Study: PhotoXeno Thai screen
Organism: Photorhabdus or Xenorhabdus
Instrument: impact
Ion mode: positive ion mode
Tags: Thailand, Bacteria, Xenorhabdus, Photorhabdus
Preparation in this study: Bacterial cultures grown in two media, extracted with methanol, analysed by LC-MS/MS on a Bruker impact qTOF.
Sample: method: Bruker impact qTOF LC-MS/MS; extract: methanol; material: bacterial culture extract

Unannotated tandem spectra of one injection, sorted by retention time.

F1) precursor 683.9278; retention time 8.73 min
	186.149, 12
	187.107, 49
	196.134, 10
	201.123, 23
	214.143, 13
	258.145, 14
	267.172, 16
	281.186, 67
	299.196, 46
	329.182, 100
	330.184, 20
	343.198, 17
	370.233, 17
	370.269, 20
	384.248, 32
	398.264, 92
	399.268, 23
	428.252, 27
	483.314, 12
	497.333, 18
	511.348, 37
	512.352, 18
	535.337, 11
	541.335, 14
	577.364, 13
	581.348, 12
	624.433, 23
	642.381, 24

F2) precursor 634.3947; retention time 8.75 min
	116.070, 20
	129.101, 25
	143.079, 10
	186.149, 10
	187.107, 13
	196.133, 10
	214.144, 15
	232.128, 9
	253.154, 22
	258.145, 100
	259.149, 11
	270.181, 11
	271.166, 10
	281.186, 9
	342.239, 31
	357.213, 22
	370.234, 88
	371.236, 25
	398.265, 9
	470.300, 12
	483.318, 66
	484.319, 16
	527.828, 15
	528.333, 10
	571.347, 20
	596.401, 18
	625.392, 8
	634.399, 13

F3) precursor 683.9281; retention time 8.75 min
	187.107, 63
	201.123, 24
	214.143, 20
	267.168, 11
	281.186, 80
	282.189, 14
	298.177, 15
	299.196, 53
	300.201, 16
	329.183, 99
	330.185, 16
	343.197, 22
	370.234, 32
	370.271, 17
	384.250, 13
	398.264, 100
	399.268, 19
	428.250, 24
	483.316, 18
	511.347, 55
	512.350, 18
	535.336, 11
	577.363, 25
	577.863, 17
	581.344, 18
	624.432, 16
	642.384, 20
	683.930, 14

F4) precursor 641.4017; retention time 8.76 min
	116.070, 17
	143.081, 16
	143.118, 11
	186.149, 8
	187.107, 12
	196.133, 18
	213.160, 8
	214.145, 20
	258.145, 100
	259.148, 11
	267.171, 64
	268.174, 10
	285.181, 43
	298.177, 12
	316.185, 15
	356.254, 30
	357.213, 19
	370.231, 9
	384.249, 91
	385.253, 20
	497.333, 55
	498.337, 20
	571.341, 13
	572.344, 9
	610.421, 14
	637.550, 46
	638.553, 24
	641.411, 9

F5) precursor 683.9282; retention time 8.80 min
	187.108, 39
	196.133, 16
	201.124, 26
	258.148, 11
	267.170, 23
	281.186, 64
	282.190, 10
	285.182, 13
	299.197, 46
	329.182, 67
	330.185, 11
	342.240, 11
	343.198, 18
	370.235, 21
	370.271, 20
	384.249, 15
	398.265, 100
	399.269, 22
	428.252, 24
	483.316, 11
	511.350, 48
	512.350, 12
	541.332, 14
	577.367, 13
	577.866, 12
	624.433, 18
	642.381, 13
	683.929, 12

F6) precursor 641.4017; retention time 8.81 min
	116.069, 10
	143.081, 11
	143.117, 17
	171.113, 10
	187.109, 9
	196.133, 13
	213.159, 9
	214.144, 10
	258.145, 86
	267.171, 79
	268.175, 9
	285.181, 42
	298.176, 11
	356.255, 34
	357.213, 22
	384.249, 100
	385.253, 19
	470.297, 14
	497.334, 57
	498.335, 13
	534.836, 19
	535.340, 11
	571.344, 19
	610.415, 15
	637.550, 41
	638.555, 22
	639.554, 9
	641.408, 10

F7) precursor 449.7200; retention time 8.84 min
	188.074, 2
	218.117, 3
	232.085, 3
	262.118, 3
	278.116, 3
	310.126, 3
	318.164, 2
	327.652, 34
	328.153, 19
	336.657, 12
	337.158, 9
	341.162, 3
	341.658, 3
	350.163, 3
	350.655, 43
	351.157, 19
	352.158, 3
	356.130, 5
	377.187, 45
	377.689, 13
	378.186, 3
	380.134, 2
	391.184, 4
	399.701, 2
	400.189, 100
	400.692, 47
	401.192, 15
	449.723, 50

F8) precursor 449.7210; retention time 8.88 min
	95.084, 2
	118.089, 2
	120.079, 2
	129.101, 2
	190.124, 3
	327.651, 11
	328.157, 4
	329.134, 2
	336.659, 4
	337.156, 3
	350.654, 20
	351.154, 3
	377.186, 23
	377.687, 14
	378.166, 3
	378.187, 3
	378.660, 5
	379.166, 4
	380.159, 2
	391.181, 4
	392.183, 2
	400.189, 89
	400.691, 45
	401.194, 11
	401.696, 4
	402.687, 2
	448.044, 2
	449.724, 100

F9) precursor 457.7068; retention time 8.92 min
	95.058, 17
	114.088, 26
	116.070, 23
	120.063, 19
	129.101, 39
	134.961, 18
	184.201, 18
	190.124, 33
	198.138, 25
	268.105, 20
	269.107, 17
	270.987, 19
	275.211, 21
	327.135, 18
	368.265, 17
	376.185, 22
	376.664, 18
	385.171, 100
	385.673, 41
	386.171, 68
	386.674, 28
	387.169, 19
	390.827, 17
	408.176, 24
	408.211, 18
	435.711, 19
	437.148, 20
	455.314, 25

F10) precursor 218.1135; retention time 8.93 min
	95.083, 15
	102.913, 16
	115.052, 15
	117.071, 16
	120.043, 15
	120.992, 14
	122.060, 14
	124.003, 13
	124.969, 15
	128.061, 14
	130.067, 15
	131.075, 16
	132.002, 15
	134.955, 47
	134.975, 17
	136.967, 14
	140.048, 16
	143.075, 15
	145.081, 13
	146.060, 13
	148.020, 14
	159.069, 13
	165.069, 15
	189.069, 27
	190.077, 49
	191.086, 100
	192.101, 16
	204.092, 22

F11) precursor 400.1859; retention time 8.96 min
	129.102, 11
	134.974, 6
	152.945, 13
	205.083, 6
	230.095, 5
	232.094, 6
	263.019, 5
	265.128, 6
	278.120, 10
	280.128, 6
	301.123, 12
	312.144, 6
	312.170, 6
	319.146, 6
	320.660, 12
	327.655, 21
	328.153, 21
	336.657, 16
	350.163, 15
	350.656, 29
	350.686, 6
	351.154, 9
	352.156, 6
	377.186, 7
	377.687, 6
	386.195, 6
	387.195, 7
	400.190, 100

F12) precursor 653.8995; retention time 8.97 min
	129.102, 78
	143.082, 18
	169.097, 8
	172.133, 32
	182.117, 40
	183.120, 8
	187.108, 27
	200.128, 46
	201.132, 7
	211.144, 9
	239.138, 82
	240.140, 18
	257.149, 15
	258.147, 13
	266.186, 7
	270.181, 13
	298.177, 10
	310.210, 12
	328.224, 57
	329.182, 40
	329.226, 11
	330.185, 7
	356.218, 100
	357.221, 15
	428.250, 13
	469.303, 26
	470.306, 13
	554.342, 12

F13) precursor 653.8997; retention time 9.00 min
	129.101, 53
	157.098, 10
	172.133, 28
	200.128, 33
	239.139, 41
	240.142, 8
	257.150, 14
	270.183, 10
	310.212, 7
	328.224, 42
	329.182, 24
	329.224, 14
	356.218, 100
	357.223, 25
	370.235, 14
	428.252, 10
	469.302, 50
	470.307, 12
	483.318, 7
	525.834, 8
	526.333, 8
	541.336, 7
	547.338, 7
	554.341, 29
	554.842, 20
	555.345, 7
	582.387, 8
	653.900, 15

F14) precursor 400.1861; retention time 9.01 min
	107.085, 5
	119.085, 6
	129.100, 7
	129.113, 6
	190.123, 3
	215.027, 5
	253.992, 3
	266.943, 3
	272.726, 3
	295.130, 4
	303.113, 4
	309.107, 4
	324.844, 3
	325.039, 5
	328.004, 4
	336.656, 6
	341.169, 4
	350.654, 12
	351.158, 15
	360.948, 3
	379.197, 4
	382.924, 4
	390.293, 4
	392.766, 5
	393.190, 5
	393.694, 4
	394.817, 5
	400.188, 100

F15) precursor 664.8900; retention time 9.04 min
	109.100, 3
	119.085, 28
	129.100, 8
	133.065, 3
	135.080, 6
	172.133, 2
	200.128, 2
	214.147, 2
	238.254, 19
	239.138, 7
	256.263, 100
	256.297, 4
	257.269, 3
	281.139, 6
	328.224, 3
	329.181, 2
	342.241, 2
	356.215, 4
	370.236, 3
	415.212, 11
	437.192, 9
	469.300, 5
	483.317, 3
	565.330, 6
	565.853, 3
	566.340, 3
	642.384, 2
	664.890, 10

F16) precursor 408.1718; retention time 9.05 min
	97.063, 16
	101.000, 21
	101.068, 13
	105.070, 25
	107.085, 24
	115.085, 27
	119.084, 100
	120.079, 76
	129.101, 16
	133.064, 25
	142.122, 25
	150.106, 17
	156.104, 17
	169.131, 23
	170.134, 21
	171.151, 15
	177.101, 19
	197.130, 19
	205.103, 17
	206.093, 18
	219.983, 16
	224.109, 15
	249.125, 15
	253.148, 19
	267.045, 19
	302.189, 31
	327.123, 19
	367.385, 15

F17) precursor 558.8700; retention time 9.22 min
	107.047, 10
	116.067, 10
	120.080, 39
	129.101, 53
	130.085, 12
	130.098, 11
	143.118, 9
	144.078, 10
	147.112, 20
	149.076, 10
	196.131, 14
	221.094, 11
	242.247, 46
	265.978, 10
	291.206, 73
	292.208, 17
	294.182, 28
	295.185, 13
	322.231, 10
	407.269, 12
	436.135, 12
	446.759, 10
	451.454, 10
	471.309, 11
	483.291, 14
	535.679, 10
	550.363, 10
	558.874, 100

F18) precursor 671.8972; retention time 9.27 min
	95.084, 8
	129.102, 24
	143.119, 7
	157.096, 7
	186.149, 21
	196.133, 14
	214.143, 36
	253.155, 41
	254.158, 7
	270.182, 7
	271.164, 30
	342.239, 37
	370.234, 88
	371.236, 19
	483.317, 35
	484.317, 6
	487.287, 8
	487.791, 16
	536.822, 11
	537.322, 10
	565.332, 25
	565.832, 17
	566.337, 6
	596.405, 7
	628.864, 7
	662.895, 18
	663.395, 11
	671.901, 100

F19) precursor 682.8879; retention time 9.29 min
	95.084, 2
	129.101, 3
	187.107, 2
	196.134, 2
	253.154, 5
	254.158, 2
	290.145, 2
	331.665, 4
	350.100, 2
	370.233, 4
	438.733, 2
	573.314, 2
	648.863, 3
	649.367, 3
	649.868, 2
	651.876, 2
	657.875, 2
	658.374, 2
	660.881, 3
	661.881, 2
	670.876, 2
	671.381, 2
	673.887, 2
	679.884, 51
	680.386, 42
	680.888, 18
	681.387, 7
	682.892, 100

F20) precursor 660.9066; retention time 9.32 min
	129.101, 26
	157.097, 5
	186.149, 18
	187.108, 9
	196.133, 9
	214.144, 29
	253.155, 33
	254.158, 6
	258.145, 5
	270.181, 8
	271.165, 16
	324.228, 5
	329.182, 16
	342.239, 39
	343.243, 7
	370.234, 100
	371.237, 19
	428.250, 10
	483.317, 49
	484.321, 15
	525.832, 8
	554.342, 31
	554.844, 16
	555.344, 8
	596.401, 7
	651.905, 12
	652.407, 8
	660.910, 19

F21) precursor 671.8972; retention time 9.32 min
	95.085, 5
	129.101, 24
	157.097, 6
	186.148, 16
	196.133, 11
	214.144, 30
	215.144, 5
	253.155, 31
	271.166, 12
	324.225, 5
	342.239, 34
	343.241, 7
	370.234, 62
	371.236, 12
	483.316, 30
	484.318, 7
	487.288, 13
	487.791, 9
	536.825, 10
	565.334, 36
	565.836, 17
	566.336, 7
	640.884, 7
	657.902, 4
	662.898, 9
	663.401, 9
	663.900, 4
	671.900, 100

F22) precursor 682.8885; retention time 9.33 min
	129.101, 2
	214.143, 2
	370.232, 2
	628.866, 1
	648.865, 1
	650.879, 1
	657.864, 2
	658.368, 2
	660.877, 1
	665.351, 2
	671.896, 2
	673.395, 1
	679.886, 57
	680.005, 1
	680.386, 45
	680.887, 22
	681.388, 5
	682.893, 100

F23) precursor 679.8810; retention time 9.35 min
	129.100, 3
	214.141, 1
	253.153, 3
	267.169, 1
	329.187, 1
	370.233, 3
	371.235, 1
	376.770, 1
	384.247, 2
	439.231, 1
	483.323, 1
	565.333, 2
	573.317, 1
	628.875, 1
	634.359, 1
	648.866, 3
	652.372, 1
	657.870, 2
	657.899, 1
	658.380, 1
	660.889, 2
	661.380, 1
	670.878, 2
	671.381, 2
	671.891, 4
	672.400, 1
	672.908, 2
	679.884, 100

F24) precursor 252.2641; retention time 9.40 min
	95.085, 100
	105.067, 13
	107.012, 11
	109.100, 22
	117.960, 32
	120.952, 10
	123.984, 11
	124.988, 11
	131.000, 16
	133.093, 10
	134.954, 24
	138.935, 18
	139.004, 10
	141.970, 14
	155.889, 11
	164.987, 12
	166.126, 12
	166.999, 10
	168.918, 12
	170.918, 26
	176.937, 10
	181.131, 12
	191.087, 13
	194.096, 12
	196.210, 12
	203.086, 11
	248.012, 11
	252.268, 29

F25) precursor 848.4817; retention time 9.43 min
	120.080, 4
	155.117, 3
	183.113, 3
	190.123, 1
	218.117, 2
	282.182, 3
	301.155, 6
	302.160, 1
	302.188, 1
	319.164, 2
	330.181, 1
	399.260, 2
	420.228, 4
	435.256, 2
	437.193, 3
	448.223, 3
	466.232, 1
	512.287, 1
	611.355, 4
	612.354, 1
	629.365, 5
	630.368, 2
	631.376, 1
	650.351, 1
	749.419, 6
	750.422, 2
	846.472, 2
	848.483, 100

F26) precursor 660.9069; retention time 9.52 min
	129.101, 27
	186.150, 17
	196.133, 10
	200.130, 7
	214.142, 24
	220.088, 13
	235.110, 7
	253.155, 52
	263.108, 7
	271.165, 25
	272.167, 7
	281.117, 10
	329.182, 19
	342.238, 32
	343.243, 12
	370.234, 100
	371.236, 22
	378.664, 7
	428.252, 10
	483.317, 53
	484.320, 8
	525.828, 7
	554.343, 28
	554.843, 17
	561.348, 7
	651.906, 7
	652.404, 10
	660.910, 19

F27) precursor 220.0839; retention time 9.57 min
	115.053, 2
	165.070, 9
	189.070, 14
	190.077, 13
	191.085, 100
	192.092, 34
	193.095, 4
	220.087, 2

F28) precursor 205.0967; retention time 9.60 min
	95.048, 2
	105.045, 2
	114.045, 5
	115.054, 9
	125.037, 3
	126.046, 8
	127.053, 33
	128.061, 21
	129.043, 3
	129.067, 5
	142.039, 9
	143.043, 4
	145.065, 6
	151.054, 2
	155.060, 50
	156.062, 6
	165.070, 12
	166.072, 3
	178.078, 14
	179.083, 3
	189.069, 30
	190.078, 59
	191.083, 9
	192.091, 2
	201.070, 6
	202.078, 86
	203.085, 100

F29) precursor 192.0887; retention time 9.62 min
	98.057, 6
	100.074, 5
	105.066, 3
	107.047, 6
	108.070, 3
	115.053, 18
	126.040, 3
	129.064, 6
	135.042, 4
	136.051, 2
	139.056, 3
	144.078, 3
	144.093, 3
	149.128, 4
	151.125, 3
	152.062, 8
	153.062, 4
	158.046, 3
	164.061, 4
	165.071, 58
	167.075, 3
	169.135, 3
	176.062, 7
	178.075, 11
	187.054, 3
	188.061, 5
	189.070, 100
	190.077, 49

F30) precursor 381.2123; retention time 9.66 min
	105.068, 3
	117.069, 7
	129.069, 2
	130.086, 5
	131.084, 15
	132.101, 100
	133.104, 8
	143.086, 2
	145.100, 2
	169.102, 3
	211.148, 3
	303.099, 7
	314.248, 5
	332.257, 5
	333.261, 2
	360.253, 14
	361.257, 5
	378.265, 8
	379.264, 3

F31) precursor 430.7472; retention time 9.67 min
	120.080, 81
	121.083, 7
	169.134, 22
	171.149, 11
	183.112, 9
	190.123, 100
	191.125, 16
	197.128, 15
	199.144, 11
	217.155, 25
	218.118, 40
	221.128, 5
	231.113, 7
	259.154, 5
	272.196, 6
	296.196, 9
	301.155, 77
	302.158, 15
	302.186, 8
	314.207, 7
	318.182, 5
	319.166, 7
	328.166, 5
	331.682, 6
	401.254, 7
	418.233, 6
	420.229, 14
	427.236, 5

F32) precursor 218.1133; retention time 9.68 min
	105.071, 2
	114.044, 2
	115.052, 7
	118.067, 2
	142.041, 5
	146.095, 2
	155.058, 4
	165.071, 10
	166.069, 3
	189.070, 13
	190.076, 16
	191.086, 100
	191.129, 2
	192.066, 2
	192.092, 38
	193.096, 5
	202.074, 3
	203.086, 4
	204.094, 3

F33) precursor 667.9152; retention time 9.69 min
	143.117, 19
	171.114, 9
	186.149, 11
	187.108, 7
	196.132, 18
	214.144, 19
	267.170, 93
	268.174, 14
	285.181, 44
	286.184, 7
	329.182, 16
	356.254, 35
	357.258, 6
	384.250, 100
	385.253, 23
	400.244, 6
	428.249, 6
	497.334, 39
	498.337, 12
	525.830, 12
	526.334, 7
	561.352, 28
	561.852, 18
	562.352, 6
	610.416, 7
	658.916, 11
	659.415, 6
	667.919, 14

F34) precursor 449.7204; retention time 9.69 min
	114.088, 3
	129.103, 3
	220.090, 3
	244.078, 3
	280.263, 3
	311.258, 40
	312.261, 5
	327.653, 3
	328.660, 3
	336.660, 7
	337.153, 3
	341.162, 4
	350.656, 12
	369.343, 4
	377.190, 5
	377.688, 5
	378.189, 3
	397.740, 3
	400.190, 55
	400.690, 21
	401.190, 4
	402.186, 3
	426.723, 3
	445.685, 3
	446.019, 3
	446.316, 5
	447.683, 3
	449.723, 100

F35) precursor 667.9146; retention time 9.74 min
	143.117, 18
	171.112, 7
	186.149, 10
	187.108, 5
	196.133, 16
	214.143, 23
	267.170, 85
	268.173, 13
	284.196, 5
	285.181, 47
	286.185, 11
	329.183, 17
	356.255, 33
	357.256, 6
	384.249, 100
	385.254, 25
	386.256, 5
	428.250, 9
	497.334, 44
	498.335, 14
	541.334, 5
	561.350, 28
	561.851, 13
	562.354, 5
	610.422, 5
	658.911, 6
	659.415, 7
	667.918, 18

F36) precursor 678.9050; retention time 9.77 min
	132.102, 18
	143.120, 18
	157.132, 16
	186.149, 27
	196.131, 33
	214.144, 49
	267.171, 67
	281.188, 96
	282.188, 29
	285.180, 32
	299.198, 42
	324.243, 18
	329.180, 22
	338.267, 28
	342.266, 26
	352.250, 19
	356.255, 33
	370.270, 16
	384.250, 100
	398.262, 69
	487.289, 20
	497.334, 25
	498.340, 18
	511.351, 21
	568.358, 22
	569.363, 18
	641.382, 17
	678.911, 80

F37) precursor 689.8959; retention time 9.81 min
	143.116, 7
	186.147, 4
	214.145, 6
	226.137, 4
	267.171, 17
	281.187, 6
	336.112, 5
	364.246, 6
	392.180, 5
	393.208, 4
	398.724, 5
	413.267, 9
	423.082, 4
	437.197, 10
	472.767, 6
	480.272, 5
	494.796, 4
	526.373, 6
	583.840, 5
	663.351, 5
	664.878, 9
	667.893, 7
	685.876, 5
	686.415, 5
	686.895, 43
	687.391, 31
	687.894, 11
	689.900, 100

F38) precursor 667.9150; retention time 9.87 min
	143.118, 16
	171.114, 7
	186.148, 9
	187.107, 7
	196.133, 15
	214.143, 16
	267.171, 80
	268.173, 14
	285.181, 51
	286.185, 8
	329.181, 19
	356.255, 27
	357.258, 8
	384.249, 100
	385.251, 24
	428.252, 5
	476.301, 6
	497.333, 41
	498.336, 16
	499.335, 4
	525.831, 7
	526.334, 5
	561.350, 22
	561.852, 15
	562.353, 5
	610.416, 8
	658.913, 8
	667.919, 12

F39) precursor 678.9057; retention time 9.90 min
	143.118, 21
	144.121, 14
	171.112, 25
	185.166, 12
	186.150, 22
	187.109, 15
	196.133, 60
	214.145, 24
	267.171, 100
	268.176, 18
	281.186, 25
	284.194, 12
	285.181, 70
	322.711, 11
	356.255, 38
	384.250, 85
	385.254, 21
	393.303, 12
	398.261, 13
	428.254, 12
	456.730, 15
	469.338, 12
	487.288, 15
	497.328, 13
	572.343, 33
	573.346, 12
	669.907, 19
	678.908, 29

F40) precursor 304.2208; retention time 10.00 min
	95.084, 18
	105.071, 13
	109.101, 20
	134.955, 45
	134.978, 12
	135.961, 13
	143.030, 14
	146.998, 12
	154.985, 27
	176.989, 15
	180.097, 12
	195.089, 19
	201.093, 17
	208.101, 40
	209.104, 12
	215.108, 71
	216.115, 21
	224.114, 28
	233.166, 14
	234.117, 21
	236.110, 44
	238.112, 15
	241.123, 18
	245.119, 100
	246.125, 19
	264.125, 13
	275.128, 82
	286.139, 22

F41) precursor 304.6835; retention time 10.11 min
	122.094, 18
	134.956, 14
	136.975, 16
	142.988, 13
	146.100, 14
	173.138, 14
	222.147, 17
	230.956, 16
	245.119, 25
	245.141, 23
	246.159, 19
	248.146, 16
	250.149, 23
	252.179, 15
	256.177, 13
	265.180, 13
	273.698, 15
	274.189, 41
	281.692, 15
	283.690, 14
	285.137, 15
	287.696, 100
	288.192, 26
	295.685, 18
	296.698, 67
	297.202, 58
	297.706, 23
	304.688, 42

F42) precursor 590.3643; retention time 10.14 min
	120.079, 68
	121.083, 14
	185.165, 50
	186.168, 12
	188.143, 8
	199.181, 29
	213.160, 100
	214.164, 19
	227.176, 50
	228.178, 10
	233.165, 72
	234.168, 26
	253.228, 18
	261.160, 100
	262.163, 25
	281.222, 12
	326.243, 27
	327.247, 10
	360.228, 15
	361.230, 9
	374.244, 54
	375.245, 19
	428.290, 8
	445.317, 10
	473.310, 13
	474.316, 10
	487.325, 8
	590.366, 17

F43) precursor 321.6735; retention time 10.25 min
	95.086, 95
	123.139, 54
	132.100, 100
	135.090, 53
	135.116, 58
	137.135, 53
	162.971, 75
	170.050, 68
	170.085, 49
	171.080, 75
	205.089, 58
	205.118, 53
	211.024, 58
	213.106, 56
	219.104, 58
	231.117, 63
	238.104, 53
	239.134, 56
	247.128, 54
	248.147, 53
	273.169, 51
	281.274, 51
	282.174, 73
	283.153, 66
	293.298, 49
	295.676, 66
	319.313, 54
	319.691, 59

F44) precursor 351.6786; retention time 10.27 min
	95.084, 47
	97.064, 3
	97.100, 3
	105.069, 3
	107.085, 4
	109.100, 22
	119.084, 7
	121.101, 2
	123.116, 9
	130.086, 6
	132.101, 100
	133.101, 5
	147.116, 3
	165.164, 4
	189.164, 5
	207.174, 2
	292.263, 3
	331.312, 2
	338.268, 3

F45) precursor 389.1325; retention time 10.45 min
	115.053, 42
	116.057, 26
	127.129, 17
	129.099, 32
	136.973, 91
	139.097, 19
	149.022, 59
	149.045, 18
	167.000, 19
	191.084, 21
	192.099, 22
	197.019, 20
	220.110, 19
	230.960, 43
	248.068, 16
	259.073, 43
	260.076, 21
	261.061, 18
	265.052, 17
	266.090, 21
	267.090, 32
	288.076, 100
	289.078, 38
	305.052, 25
	308.976, 20
	314.076, 17
	387.270, 30
	389.136, 70

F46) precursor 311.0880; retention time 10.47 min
	95.087, 7
	97.099, 4
	101.002, 5
	103.051, 8
	105.056, 5
	109.099, 6
	115.053, 15
	116.981, 7
	136.124, 5
	136.973, 13
	143.075, 5
	154.986, 10
	170.032, 5
	175.034, 5
	176.061, 6
	185.073, 5
	191.086, 24
	192.088, 5
	193.102, 8
	202.078, 5
	203.083, 15
	219.080, 13
	283.025, 5
	294.316, 100
	295.319, 16
	296.321, 6
	308.235, 7
	309.160, 5

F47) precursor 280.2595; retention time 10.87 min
	95.084, 39
	96.087, 6
	97.100, 11
	100.076, 4
	105.032, 7
	109.100, 26
	110.103, 4
	115.052, 9
	123.115, 9
	149.023, 29
	155.059, 5
	178.078, 3
	190.076, 9
	191.086, 64
	192.092, 100
	193.096, 15
	202.078, 24
	203.085, 27
	204.090, 13
	205.098, 15
	206.107, 4
	219.081, 7
	220.088, 91
	221.093, 18
	235.112, 13
	238.253, 44
	239.257, 5
	240.255, 3

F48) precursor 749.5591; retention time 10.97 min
	279.193, 3
	380.277, 69
	381.280, 15
	382.282, 2
	392.277, 100
	393.280, 23
	394.284, 3

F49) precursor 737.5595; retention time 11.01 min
	130.085, 4
	132.101, 38
	154.122, 4
	197.189, 5
	200.134, 4
	211.114, 5
	306.277, 4
	320.256, 40
	321.259, 19
	324.291, 16
	325.296, 5
	352.283, 21
	353.284, 6
	370.294, 71
	371.297, 20
	371.332, 4
	380.277, 100
	381.281, 26
	382.972, 4
	437.197, 7
	441.298, 65
	441.348, 10
	442.297, 20
	443.310, 4
	536.729, 4
	567.442, 4
	596.842, 4
	735.095, 4

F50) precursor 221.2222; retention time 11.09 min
	95.085, 65
	102.889, 16
	102.964, 19
	107.047, 27
	116.972, 27
	119.959, 17
	126.967, 32
	129.974, 21
	131.983, 19
	133.033, 17
	134.956, 37
	135.091, 21
	136.956, 23
	139.115, 16
	140.991, 17
	142.987, 30
	143.072, 20
	144.032, 18
	145.971, 20
	154.968, 18
	157.074, 22
	161.105, 17
	162.954, 17
	175.092, 23
	178.034, 20
	190.078, 42
	191.085, 100
	192.090, 49

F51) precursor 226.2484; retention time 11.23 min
	95.085, 37
	96.936, 18
	97.098, 34
	97.945, 16
	97.990, 39
	104.054, 17
	113.964, 16
	116.001, 18
	116.971, 23
	121.099, 18
	125.068, 19
	126.965, 41
	129.995, 16
	131.981, 14
	132.064, 23
	135.932, 15
	142.043, 16
	154.943, 14
	160.112, 14
	160.920, 18
	166.104, 28
	166.950, 18
	181.101, 30
	191.975, 19
	199.015, 15
	202.077, 37
	206.093, 20
	226.252, 100
